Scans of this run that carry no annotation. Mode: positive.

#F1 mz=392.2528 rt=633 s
207.1124 5
224.1387 3
308.1959 100
374.2427 40
392.2531 21

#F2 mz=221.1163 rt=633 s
111.0437 1
125.0595 1
133.1009 1
137.0594 7
151.1113 2
163.0751 1
165.0542 18
175.1113 2
179.1063 4
193.1219 15
203.1065 1
221.1167 100

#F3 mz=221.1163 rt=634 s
137.1465 3
163.1903 5
165.0451 100
175.1161 3
179.1553 3
193.1050 30
203.2310 20

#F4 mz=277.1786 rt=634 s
165.0541 16
193.1218 5
221.1167 100
277.1791 88

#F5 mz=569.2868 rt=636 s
135.1008 31
173.0641 6
265.0999 18
283.1157 6
285.0934 48
325.1489 52
327.1940 26
457.2259 7
486.2703 10
497.4672 9
551.3635 11
552.3843 6
560.2609 100
560.8885 23

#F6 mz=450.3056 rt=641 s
348.3446 5
363.2409 7
376.3938 4
387.2131 5
390.3501 5
392.2359 99
393.1880 4
394.1430 9
405.2348 8
418.3713 5
431.4254 4
432.2974 47
433.2866 19
450.2998 100

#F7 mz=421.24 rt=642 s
235.1180 2
291.1934 16
337.1867 4
375.2506 8
376.2585 100

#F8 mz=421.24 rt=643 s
319.1964 100
320.1689 2
337.1706 17
375.3165 8
376.2764 46
403.3131 6

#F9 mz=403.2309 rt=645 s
165.0835 3
177.0803 3
209.1115 6
273.0721 5
329.0974 100
343.2148 3
347.2155 3
359.2303 3
361.2426 11
367.3761 3
375.2749 4
384.3390 3
385.2748 28
386.2174 10

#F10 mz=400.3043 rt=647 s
199.0889 3
299.1796 13
300.2009 24
355.2443 4
383.2611 100
383.9126 3

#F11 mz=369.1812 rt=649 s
149.1569 3
247.1299 29
309.2495 3
313.1689 100
323.2405 3
327.1889 3
333.3456 2
351.2808 18

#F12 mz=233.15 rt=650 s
109.1464 11
121.1227 10
123.1260 11
135.0941 52
149.1186 59
163.1345 92
175.1750 10
177.1058 63
187.1172 18
189.1958 12
191.1405 45
205.1707 65
215.1292 93
233.1512 100

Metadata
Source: Homo sapiens
Mass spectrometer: LTQ Orbitrap Velos
Study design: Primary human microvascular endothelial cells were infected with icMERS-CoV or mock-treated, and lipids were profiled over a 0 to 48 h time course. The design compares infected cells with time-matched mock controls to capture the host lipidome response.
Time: 48 h
Treatment: mock infection
Extract: MPLEx chloroform phase (lipids)
Material: primary human microvascular endothelial cells
Method: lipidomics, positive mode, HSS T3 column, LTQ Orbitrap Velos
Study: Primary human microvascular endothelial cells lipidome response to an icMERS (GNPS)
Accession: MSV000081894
